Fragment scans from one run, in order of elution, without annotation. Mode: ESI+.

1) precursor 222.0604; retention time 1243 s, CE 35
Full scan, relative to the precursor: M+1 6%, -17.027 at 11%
Large [above 50% of base peak]	186.9586
Medium [15-50%]	204.8218
Small [below 15%]	112.9884 / 169.0736 / 203.9920

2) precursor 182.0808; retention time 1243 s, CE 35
Large [above 50% of base peak]	165.0077
Medium [15-50%]	136.0808

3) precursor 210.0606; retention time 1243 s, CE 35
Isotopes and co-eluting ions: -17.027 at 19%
Large [above 50% of base peak]	192.8759
Small [below 15%]	174.9738

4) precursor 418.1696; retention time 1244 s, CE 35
Large [above 50% of base peak]	182.0427
Small [below 15%]	135.9589 / 165.0259 / 286.1970 / 400.0650

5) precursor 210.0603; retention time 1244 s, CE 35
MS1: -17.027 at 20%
Large [above 50% of base peak]	192.8123
Small [below 15%]	174.9332

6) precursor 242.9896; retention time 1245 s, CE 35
Large [above 50% of base peak]	202.0094 / 223.9994
Medium [15-50%]	195.9960 / 197.0799 / 225.0435 / 226.1231
Small [below 15%]	182.0806 / 200.1204 / 201.1525 / 219.7540

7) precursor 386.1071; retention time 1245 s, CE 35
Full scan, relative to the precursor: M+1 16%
Large [above 50% of base peak]	182.0767 / 183.1008
Small [below 15%]	136.0969 / 137.0409 / 164.9804 / 165.9800 / 369.1365

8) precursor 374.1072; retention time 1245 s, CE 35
Large [above 50% of base peak]	182.0946
Medium [15-50%]	212.1049 / 356.1380
Small [below 15%]	135.9793 / 164.9227 / 258.1699 / 328.1234

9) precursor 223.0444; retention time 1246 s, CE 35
Large [above 50% of base peak]	187.9341 / 206.9849
Medium [15-50%]	187.0012 / 204.9442 / 205.7815
Small [below 15%]	113.0505 / 170.0648 / 177.1390 / 195.1856 / 209.0783

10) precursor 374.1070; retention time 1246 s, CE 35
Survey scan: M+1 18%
Large [above 50% of base peak]	182.0536
Medium [15-50%]	212.1754 / 328.0492
Small [below 15%]	164.9786 / 194.1437 / 242.0507 / 309.0609 / 314.3653 / 356.3290

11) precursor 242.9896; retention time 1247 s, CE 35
Large [above 50% of base peak]	201.9458 / 223.9293
Medium [15-50%]	195.9990 / 225.0314
Small [below 15%]	182.0985 / 183.0904 / 197.1089 / 198.0646 / 219.8652 / 226.1411

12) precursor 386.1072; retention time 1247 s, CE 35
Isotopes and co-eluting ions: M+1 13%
Large [above 50% of base peak]	181.9642 / 183.0564
Small [below 15%]	136.0925 / 137.0857 / 164.9859 / 166.0767 / 369.2482

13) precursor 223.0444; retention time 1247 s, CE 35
Large [above 50% of base peak]	187.9451 / 207.0174
Medium [15-50%]	205.0123 / 205.9203
Small [below 15%]	113.9504 / 162.9770 / 170.0276 / 195.0856 / 209.0662

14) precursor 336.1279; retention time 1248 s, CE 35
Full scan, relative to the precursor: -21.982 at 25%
Large [above 50% of base peak]	131.9868

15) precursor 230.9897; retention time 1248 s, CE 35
Large [above 50% of base peak]	212.0551 / 213.0576
Medium [15-50%]	110.9721 / 143.1081 / 170.9749 / 184.1978 / 185.2046 / 214.1206
Small [below 15%]	140.0907 / 168.0480

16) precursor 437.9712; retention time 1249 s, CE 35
Large [above 50% of base peak]	393.9483
Small [below 15%]	420.0441

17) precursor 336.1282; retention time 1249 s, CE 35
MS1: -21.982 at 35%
Large [above 50% of base peak]	132.0477

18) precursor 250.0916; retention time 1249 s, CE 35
Large [above 50% of base peak]	185.8993 / 204.0611 / 232.1026
Small [below 15%]	127.9860 / 174.1404 / 180.0907 / 188.0534 / 190.0571 / 222.0553 / 234.9304

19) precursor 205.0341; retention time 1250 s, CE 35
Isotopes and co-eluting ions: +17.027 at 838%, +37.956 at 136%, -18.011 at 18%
Large [above 50% of base peak]	144.9140 / 149.0333 / 158.9132 / 163.0065 / 177.0057
Medium [15-50%]	130.8794 / 132.9103 / 139.0425 / 169.0967 / 190.0107

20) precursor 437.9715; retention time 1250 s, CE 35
Large [above 50% of base peak]	393.9741

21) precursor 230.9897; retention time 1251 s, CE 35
Large [above 50% of base peak]	212.0564 / 213.1097
Medium [15-50%]	143.0670 / 168.0683 / 171.0518 / 184.0978 / 189.9287 / 214.0903
Small [below 15%]	111.0532 / 146.9346

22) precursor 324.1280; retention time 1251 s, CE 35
Large [above 50% of base peak]	268.1344
Small [below 15%]	131.9915

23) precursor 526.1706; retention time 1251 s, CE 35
Large [above 50% of base peak]	181.8950 / 397.8233 / 428.0143 / 508.2106
Medium [15-50%]	229.2705 / 288.1995 / 378.9973 / 396.8812 / 476.2527 / 508.9984

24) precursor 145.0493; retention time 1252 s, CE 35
Large [above 50% of base peak]	126.8785
Medium [15-50%]	98.9854

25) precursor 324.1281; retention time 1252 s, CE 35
Large [above 50% of base peak]	268.1570
Small [below 15%]	132.0424

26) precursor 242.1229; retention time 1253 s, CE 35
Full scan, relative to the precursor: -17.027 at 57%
Large [above 50% of base peak]	224.0160
Medium [15-50%]	196.0408
Small [below 15%]	128.0780 / 182.0132 / 183.0530 / 184.9860 / 197.1212 / 207.0344 / 214.1511 / 225.0890

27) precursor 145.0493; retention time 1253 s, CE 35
Large [above 50% of base peak]	126.9377
Medium [15-50%]	99.0119

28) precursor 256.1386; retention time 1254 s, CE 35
Large [above 50% of base peak]	154.9699
Medium [15-50%]	113.9951
Small [below 15%]	97.0329 / 98.9087 / 209.9810 / 212.0969 / 238.2619 / 239.1051

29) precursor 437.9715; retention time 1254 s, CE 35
Large [above 50% of base peak]	420.9197
Small [below 15%]	332.9484 / 376.9418 / 394.9897 / 402.9233

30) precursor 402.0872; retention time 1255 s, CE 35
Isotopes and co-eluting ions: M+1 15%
Large [above 50% of base peak]	223.0020 / 384.1263 / 385.0961
Medium [15-50%]	151.9469 / 165.0143 / 180.9420 / 196.1459 / 226.1955 / 285.9747 / 366.8055

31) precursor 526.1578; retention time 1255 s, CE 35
Large [above 50% of base peak]	182.0163
Medium [15-50%]	165.1382 / 427.9398 / 490.1223
Small [below 15%]	336.2537 / 363.1943 / 364.2777 / 446.9193 / 452.3775 / 508.6199

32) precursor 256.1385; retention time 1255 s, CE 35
Large [above 50% of base peak]	155.0090
Medium [15-50%]	113.9144
Small [below 15%]	96.9246 / 98.9350 / 212.0965 / 238.2533 / 238.9718

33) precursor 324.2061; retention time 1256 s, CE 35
Large [above 50% of base peak]	268.1751
Medium [15-50%]	132.0365

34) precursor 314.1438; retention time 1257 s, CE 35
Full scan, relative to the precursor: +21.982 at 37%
Large [above 50% of base peak]	134.9893
Medium [15-50%]	217.9034 / 279.1105
Small [below 15%]	116.9793 / 212.1067 / 271.1191

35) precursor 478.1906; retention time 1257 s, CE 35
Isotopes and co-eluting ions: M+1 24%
Large [above 50% of base peak]	182.0738
Medium [15-50%]	165.0428
Small [below 15%]	135.9286 / 460.0923

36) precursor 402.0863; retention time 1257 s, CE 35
Large [above 50% of base peak]	310.0726 / 343.2127 / 384.4363
Medium [15-50%]	182.0269 / 195.2489 / 204.9588 / 222.9597 / 245.8887 / 255.1850 / 328.7407

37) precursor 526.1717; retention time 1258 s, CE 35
Large [above 50% of base peak]	181.9181
Medium [15-50%]	333.9499 / 363.9534 / 410.3105 / 508.4058
Small [below 15%]	351.3603 / 379.4470 / 427.6954 / 491.2921 / 507.7398

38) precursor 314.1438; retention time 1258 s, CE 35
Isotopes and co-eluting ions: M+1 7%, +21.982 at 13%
Large [above 50% of base peak]	134.9632
Medium [15-50%]	218.0883 / 278.9338
Small [below 15%]	117.0424 / 132.0808 / 212.0440 / 278.0445 / 300.1193

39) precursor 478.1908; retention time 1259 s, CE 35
Large [above 50% of base peak]	181.9819
Medium [15-50%]	165.0365
Small [below 15%]	460.0342

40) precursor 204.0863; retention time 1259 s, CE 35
Large [above 50% of base peak]	167.9934 / 185.9169
Medium [15-50%]	59.9133 / 113.9522 / 126.0067 / 138.0016 / 144.0390 / 144.9792 / 156.1290
Small [below 15%]	162.1474

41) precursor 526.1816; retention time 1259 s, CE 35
Large [above 50% of base peak]	182.0249
Medium [15-50%]	165.0754 / 428.0002 / 466.1277
Small [below 15%]	261.0936 / 365.1651 / 397.0701 / 479.9279 / 482.2788 / 508.4426

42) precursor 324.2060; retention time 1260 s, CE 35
Large [above 50% of base peak]	268.1369
Small [below 15%]	132.0665

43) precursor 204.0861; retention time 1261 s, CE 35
Large [above 50% of base peak]	168.0680 / 185.9424
Medium [15-50%]	59.9235 / 113.9837 / 125.9651 / 144.0730 / 145.0739 / 155.9223 / 187.0840
Small [below 15%]	137.9558

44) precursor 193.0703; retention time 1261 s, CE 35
Large [above 50% of base peak]	174.9365
Medium [15-50%]	156.9101
Small [below 15%]	129.0243

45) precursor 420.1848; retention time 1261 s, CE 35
Large [above 50% of base peak]	182.0186
Medium [15-50%]	165.1040
Small [below 15%]	136.0735 / 402.0929

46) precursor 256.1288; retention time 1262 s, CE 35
Large [above 50% of base peak]	155.0848
Medium [15-50%]	113.9478
Small [below 15%]	97.0373 / 98.9509 / 210.0246 / 212.0645 / 238.1492 / 239.0145

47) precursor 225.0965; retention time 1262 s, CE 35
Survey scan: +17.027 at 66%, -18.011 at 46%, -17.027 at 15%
Large [above 50% of base peak]	207.0039
Small [below 15%]	86.9817 / 118.9581 / 120.8798 / 208.9678

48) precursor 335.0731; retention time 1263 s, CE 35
Large [above 50% of base peak]	317.0941
Medium [15-50%]	204.0273 / 245.0472 / 275.1866 / 289.1075 / 318.0475
Small [below 15%]	129.9295 / 172.0874 / 173.1001 / 260.9713

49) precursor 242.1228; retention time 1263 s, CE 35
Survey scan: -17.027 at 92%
Large [above 50% of base peak]	195.9964 / 223.9762
Small [below 15%]	109.9314 / 128.1353 / 183.0932 / 185.0573 / 197.1110 / 206.0042 / 214.1229 / 225.0288

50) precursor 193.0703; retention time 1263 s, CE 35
Large [above 50% of base peak]	147.0237 / 156.9758 / 174.9763
Small [below 15%]	129.0002 / 139.0483 / 163.0197 / 165.1129 / 176.0375

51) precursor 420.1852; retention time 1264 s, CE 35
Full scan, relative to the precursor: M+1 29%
Large [above 50% of base peak]	182.0039
Small [below 15%]	135.9888 / 164.9620

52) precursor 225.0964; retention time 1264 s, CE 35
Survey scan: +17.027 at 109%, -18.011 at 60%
Large [above 50% of base peak]	206.9864
Small [below 15%]	118.8913 / 160.9928 / 209.0571

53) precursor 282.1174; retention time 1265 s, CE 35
Large [above 50% of base peak]	264.1514 / 266.1620
Medium [15-50%]	155.1011 / 199.9797 / 235.8986 / 237.0228 / 254.0526 / 265.1259
Small [below 15%]	200.9973 / 272.7546

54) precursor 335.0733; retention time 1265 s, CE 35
Large [above 50% of base peak]	288.8657 / 298.9633 / 317.2122
Medium [15-50%]	172.0629 / 245.0638 / 261.0930 / 276.0405 / 279.1039 / 289.9664 / 300.1428

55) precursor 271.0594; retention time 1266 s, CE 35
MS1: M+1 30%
Large [above 50% of base peak]	152.8579 / 202.9859
Medium [15-50%]	229.0824 / 230.1321 / 252.0592 / 252.9707
Small [below 15%]	118.9935 / 144.9668 / 225.0375 / 243.1884

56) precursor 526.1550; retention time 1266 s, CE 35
Large [above 50% of base peak]	182.0761
Medium [15-50%]	396.8074 / 428.2456 / 460.4086 / 482.1516 / 507.5944 / 508.4954
Small [below 15%]	300.3151 / 334.0988 / 345.8381

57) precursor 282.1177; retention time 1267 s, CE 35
Large [above 50% of base peak]	264.0816 / 266.1226
Medium [15-50%]	150.0707 / 200.1438 / 236.0371 / 268.2064
Small [below 15%]	163.0956 / 173.9208 / 181.1671 / 240.9045

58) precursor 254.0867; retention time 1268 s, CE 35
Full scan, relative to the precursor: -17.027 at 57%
Large [above 50% of base peak]	210.0209 / 218.9765 / 236.0141 / 236.8530
Small [below 15%]	163.0040 / 176.0838 / 179.0722 / 194.2055 / 206.0334 / 208.1199

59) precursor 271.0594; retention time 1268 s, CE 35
Large [above 50% of base peak]	152.8973 / 203.0252
Medium [15-50%]	145.0075 / 225.1314 / 229.1113 / 252.1180 / 253.0383
Small [below 15%]	118.9116 / 197.1466 / 243.2224

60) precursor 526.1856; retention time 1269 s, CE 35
Large [above 50% of base peak]	428.0370 / 508.1389
Medium [15-50%]	182.1349 / 397.1523
Small [below 15%]	183.0615 / 323.0669 / 375.7799 / 395.2849 / 440.1824 / 464.2619

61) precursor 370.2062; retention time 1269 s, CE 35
Large [above 50% of base peak]	131.9688
Small [below 15%]	207.9987 / 249.0585 / 326.1726 / 334.1147

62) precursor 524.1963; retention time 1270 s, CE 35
Large [above 50% of base peak]	182.1165
Medium [15-50%]	165.0462
Small [below 15%]	506.0217

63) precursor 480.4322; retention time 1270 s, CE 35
Large [above 50% of base peak]	181.9693
Medium [15-50%]	165.0263 / 461.8411
Small [below 15%]	147.0130 / 183.0826 / 184.1134 / 303.8234 / 351.1600 / 420.8423 / 436.0183

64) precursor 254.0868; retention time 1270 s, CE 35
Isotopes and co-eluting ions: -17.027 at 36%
Large [above 50% of base peak]	210.0023 / 219.0518
Medium [15-50%]	163.1125 / 176.0378 / 205.9920 / 208.1344 / 235.7828
Small [below 15%]	188.0533 / 194.1443 / 226.1454

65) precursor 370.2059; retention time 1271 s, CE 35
Large [above 50% of base peak]	132.0367
Medium [15-50%]	249.1504
Small [below 15%]	182.1566 / 305.1907 / 306.1928 / 307.1401 / 321.2238 / 325.1499 / 333.9981 / 352.2270

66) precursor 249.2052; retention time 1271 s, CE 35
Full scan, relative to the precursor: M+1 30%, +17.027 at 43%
Large [above 50% of base peak]	173.0453
Medium [15-50%]	114.8884 / 231.0640
Small [below 15%]	100.8858 / 116.9271 / 174.8674 / 193.1099

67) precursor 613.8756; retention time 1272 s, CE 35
Large [above 50% of base peak]	390.0769 / 594.8715
Medium [15-50%]	271.0108 / 358.1951 / 460.1247 / 478.7016 / 484.1183 / 491.7752 / 544.3074 / 597.2635

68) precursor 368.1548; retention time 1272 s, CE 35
Large [above 50% of base peak]	132.0067
Medium [15-50%]	205.9613
Small [below 15%]	130.0391 / 181.8090 / 221.1339 / 238.1609 / 282.2313 / 326.7375 / 332.2222 / 350.0265

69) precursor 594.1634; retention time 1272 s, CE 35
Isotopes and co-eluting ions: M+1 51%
Large [above 50% of base peak]	182.1191 / 412.9997
Medium [15-50%]	358.9772 / 376.8163 / 394.9016
Small [below 15%]	462.4949

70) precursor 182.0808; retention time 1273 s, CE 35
Large [above 50% of base peak]	164.9722
Medium [15-50%]	136.0276

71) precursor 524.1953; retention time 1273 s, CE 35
Large [above 50% of base peak]	181.9515
Small [below 15%]	165.0064

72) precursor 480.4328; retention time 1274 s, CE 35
Large [above 50% of base peak]	182.0493
Medium [15-50%]	164.9985 / 183.0017 / 184.0868 / 462.1419
Small [below 15%]	231.2134 / 307.0524 / 349.1498 / 350.2204 / 369.1411

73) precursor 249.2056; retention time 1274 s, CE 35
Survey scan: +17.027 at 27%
Large [above 50% of base peak]	172.9817
Medium [15-50%]	115.0339 / 231.0805
Small [below 15%]	101.0409 / 116.9698 / 174.9187 / 193.0677 / 203.0919

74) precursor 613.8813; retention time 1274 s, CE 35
Large [above 50% of base peak]	430.0568
Medium [15-50%]	330.1227 / 349.2509 / 355.2161 / 401.9909 / 422.1661 / 431.8394 / 480.1735 / 485.0419 / 538.2800

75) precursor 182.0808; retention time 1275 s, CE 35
Large [above 50% of base peak]	164.9491
Medium [15-50%]	136.0695

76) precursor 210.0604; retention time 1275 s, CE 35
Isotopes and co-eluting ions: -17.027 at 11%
Large [above 50% of base peak]	192.8398
Small [below 15%]	174.8537

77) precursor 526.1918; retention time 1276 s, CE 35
Large [above 50% of base peak]	182.0163 / 427.9137
Medium [15-50%]	182.9871 / 297.1033 / 319.7844 / 333.4014 / 364.1487 / 397.1068
Small [below 15%]	184.1206 / 350.3526

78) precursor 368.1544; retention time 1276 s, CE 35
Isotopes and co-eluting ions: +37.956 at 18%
Large [above 50% of base peak]	132.0507
Medium [15-50%]	206.0835
Small [below 15%]	239.1587 / 308.8006 / 359.3659

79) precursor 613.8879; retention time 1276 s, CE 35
Large [above 50% of base peak]	314.1199 / 355.2496 / 566.8412 / 596.0236
Medium [15-50%]	356.2393 / 485.3209 / 492.2045 / 576.5969

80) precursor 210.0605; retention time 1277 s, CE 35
Large [above 50% of base peak]	192.8177
Small [below 15%]	174.8807

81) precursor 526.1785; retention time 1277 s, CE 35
Large [above 50% of base peak]	182.0125 / 507.7346
Medium [15-50%]	164.9279 / 183.1771 / 345.1099 / 428.0139
Small [below 15%]	340.1968 / 395.3704 / 477.8876 / 508.4813

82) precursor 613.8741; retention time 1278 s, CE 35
Large [above 50% of base peak]	354.8686 / 484.2819 / 596.1262 / 597.3754
Medium [15-50%]	235.2460 / 422.1719 / 432.3923 / 485.0729 / 498.1821 / 569.1395

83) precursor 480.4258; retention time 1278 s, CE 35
Large [above 50% of base peak]	181.9900
Medium [15-50%]	461.9480
Small [below 15%]	165.0455 / 183.0109 / 184.1082 / 282.0346 / 303.1318 / 317.8344 / 362.1547 / 408.1337

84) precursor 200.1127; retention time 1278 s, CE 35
Large [above 50% of base peak]	181.9917
Medium [15-50%]	122.0418 / 153.9608 / 159.0145 / 171.9923 / 183.0479
Small [below 15%]	127.9780 / 152.0227 / 164.0257 / 170.1500

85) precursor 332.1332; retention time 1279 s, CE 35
Large [above 50% of base peak]	314.1166
Small [below 15%]	152.0092 / 170.0747

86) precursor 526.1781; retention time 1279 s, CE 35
Large [above 50% of base peak]	182.0119
Medium [15-50%]	164.9377 / 166.1230 / 182.9229 / 363.9474 / 385.1541 / 427.9303 / 483.4350 / 507.1732 / 508.0383

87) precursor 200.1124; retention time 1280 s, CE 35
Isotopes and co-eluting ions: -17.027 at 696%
Large [above 50% of base peak]	181.9659 / 183.0526
Medium [15-50%]	121.9653 / 136.0371 / 151.9796 / 154.0686 / 164.0734
Small [below 15%]	99.0119 / 158.9842 / 171.9626

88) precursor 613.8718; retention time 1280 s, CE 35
Large [above 50% of base peak]	374.1078 / 506.2055
Medium [15-50%]	357.1906 / 432.1555 / 548.5740 / 596.1108

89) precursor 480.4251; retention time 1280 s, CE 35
Large [above 50% of base peak]	182.0934
Medium [15-50%]	164.9855 / 462.1852
Small [below 15%]	146.9514 / 184.0764 / 300.0055 / 307.0720 / 351.0851 / 385.0574 / 471.2365

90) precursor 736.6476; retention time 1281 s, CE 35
Large [above 50% of base peak]	287.1744 / 554.8547 / 586.2111 / 608.8724 / 690.2759
Medium [15-50%]	587.8735

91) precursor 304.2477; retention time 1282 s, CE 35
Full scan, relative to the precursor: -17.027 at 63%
Large [above 50% of base peak]	286.1297
Medium [15-50%]	286.8330
Small [below 15%]	130.1123 / 132.0718 / 199.0857 / 257.0307 / 257.9118 / 262.8754

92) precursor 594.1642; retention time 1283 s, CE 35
Large [above 50% of base peak]	182.0948 / 412.9891
Medium [15-50%]	358.8737 / 394.8741
Small [below 15%]	376.4612 / 377.1043

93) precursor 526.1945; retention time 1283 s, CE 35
Large [above 50% of base peak]	182.1079
Medium [15-50%]	165.1284 / 300.3434 / 316.1030 / 396.3246 / 427.9815 / 508.0989
Small [below 15%]	183.0224 / 259.3183 / 291.2661

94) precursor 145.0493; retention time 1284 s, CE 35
Large [above 50% of base peak]	126.9111
Medium [15-50%]	98.9255

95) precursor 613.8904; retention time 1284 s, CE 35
Large [above 50% of base peak]	389.0392 / 412.9766 / 452.0305 / 484.8450 / 552.3760
Medium [15-50%]	343.2091 / 355.1346 / 362.1152 / 399.0973 / 431.1855

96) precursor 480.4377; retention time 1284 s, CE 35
Large [above 50% of base peak]	182.0728
Medium [15-50%]	351.0244 / 462.1839
Small [below 15%]	165.8840 / 298.8958 / 302.9871 / 304.1410 / 305.1117 / 327.9954 / 444.0685

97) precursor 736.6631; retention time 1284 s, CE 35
Large [above 50% of base peak]	395.1640 / 542.6652 / 574.2344 / 674.0336 / 700.3578
Medium [15-50%]	471.9833 / 607.2628

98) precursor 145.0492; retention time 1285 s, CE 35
Large [above 50% of base peak]	127.0188
Medium [15-50%]	98.8983

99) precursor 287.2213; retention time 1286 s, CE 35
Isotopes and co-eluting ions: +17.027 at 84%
Large [above 50% of base peak]	203.0261 / 269.1447
Medium [15-50%]	125.0294 / 174.8714 / 187.0283 / 202.1118 / 225.0103 / 240.9048
Small [below 15%]	123.9778 / 164.9825

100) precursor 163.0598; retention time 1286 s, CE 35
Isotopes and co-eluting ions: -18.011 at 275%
Large [above 50% of base peak]	116.9818 / 144.9631
Medium [15-50%]	88.9542 / 107.0109 / 120.9410 / 126.8885 / 134.9738
Small [below 15%]	84.9461 / 102.9407 / 131.0937

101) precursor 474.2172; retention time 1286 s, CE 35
Large [above 50% of base peak]	293.8008 / 311.7806 / 342.8621 / 344.9413 / 353.1101 / 375.9555 / 387.1277 / 398.2122 / 438.3464
Medium [15-50%]	430.3638

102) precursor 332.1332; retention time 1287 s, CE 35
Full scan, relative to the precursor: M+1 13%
Large [above 50% of base peak]	315.1254
Medium [15-50%]	314.3062
Small [below 15%]	171.0352

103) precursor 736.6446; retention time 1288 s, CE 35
Large [above 50% of base peak]	394.1298 / 606.8584
Medium [15-50%]	541.5807

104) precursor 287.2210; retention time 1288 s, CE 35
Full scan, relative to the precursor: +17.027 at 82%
Large [above 50% of base peak]	124.9995 / 203.1057 / 224.9565 / 241.1929 / 269.0227
Medium [15-50%]	222.9714 / 243.1350 / 245.9177 / 258.2927 / 270.0401

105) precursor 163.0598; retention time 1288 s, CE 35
Large [above 50% of base peak]	116.8598 / 145.0435
Medium [15-50%]	103.0036 / 106.9911 / 120.9315 / 135.0592
Small [below 15%]	88.9788 / 98.9429 / 115.1028 / 127.0274

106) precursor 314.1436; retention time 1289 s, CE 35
Large [above 50% of base peak]	134.9402
Medium [15-50%]	132.0343 / 278.9257 / 295.7179 / 297.0591
Small [below 15%]	116.9949 / 271.1734 / 278.2051 / 300.2707

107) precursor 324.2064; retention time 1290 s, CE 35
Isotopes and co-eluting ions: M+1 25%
Large [above 50% of base peak]	268.1921

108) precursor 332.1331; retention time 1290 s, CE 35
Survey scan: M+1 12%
Large [above 50% of base peak]	315.1579
Medium [15-50%]	314.1716
Small [below 15%]	153.0928 / 170.0495 / 170.9999

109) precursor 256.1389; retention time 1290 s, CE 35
Large [above 50% of base peak]	124.0300 / 155.0777 / 238.0482 / 239.0283
Medium [15-50%]	114.0033 / 130.1424 / 210.1846 / 212.1224 / 214.8202 / 228.0491

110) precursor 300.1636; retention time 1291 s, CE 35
Large [above 50% of base peak]	286.0350
Small [below 15%]	282.0023 / 283.0430

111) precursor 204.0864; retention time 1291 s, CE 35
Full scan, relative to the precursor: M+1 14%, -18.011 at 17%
Large [above 50% of base peak]	114.0139 / 126.0147 / 144.9986 / 167.9949 / 186.0033
Medium [15-50%]	138.0427 / 144.0414 / 155.9762 / 162.9724 / 187.0258

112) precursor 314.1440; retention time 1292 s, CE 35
Large [above 50% of base peak]	134.8772 / 296.7368
Medium [15-50%]	278.9780 / 296.0151
Small [below 15%]	116.9353 / 132.0634 / 135.9272 / 152.0136 / 278.1243 / 300.0921

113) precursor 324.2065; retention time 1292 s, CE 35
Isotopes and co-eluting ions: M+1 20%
Large [above 50% of base peak]	268.1340

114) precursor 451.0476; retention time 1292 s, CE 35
Large [above 50% of base peak]	390.9999 / 433.0004
Medium [15-50%]	181.9693 / 245.0580 / 320.9809 / 359.0323 / 377.7762
Small [below 15%]	308.2461 / 407.3686 / 434.4806

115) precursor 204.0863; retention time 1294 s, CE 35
Large [above 50% of base peak]	114.0227 / 144.9543 / 168.0339 / 186.0213
Medium [15-50%]	84.9854 / 126.0200 / 138.0101 / 156.0987 / 163.0272 / 187.0232

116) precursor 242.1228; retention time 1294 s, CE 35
Large [above 50% of base peak]	223.9882
Medium [15-50%]	182.9800 / 196.0079 / 199.9667 / 224.9549
Small [below 15%]	182.0924 / 197.1149 / 200.8927 / 206.2008 / 207.0771

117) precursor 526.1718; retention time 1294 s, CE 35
Large [above 50% of base peak]	182.0635
Medium [15-50%]	164.9106 / 315.0302
Small [below 15%]	249.9662 / 349.8804 / 350.9522 / 364.0156 / 428.1899 / 466.0531 / 466.9118

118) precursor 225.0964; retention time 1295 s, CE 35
Large [above 50% of base peak]	207.0034
Small [below 15%]	86.9179 / 119.0009 / 120.9287 / 209.0319

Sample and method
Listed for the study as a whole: Petroselinum crispum, blank sample
Acquired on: LTQ-FT (Thermo Fisher Scientific)
This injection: treatment: greenhouse grown; tissue: shoot; cultivar: Paramount; organism: Petroselinum crispum
Project: LC-MS analysis of parsley
Accession: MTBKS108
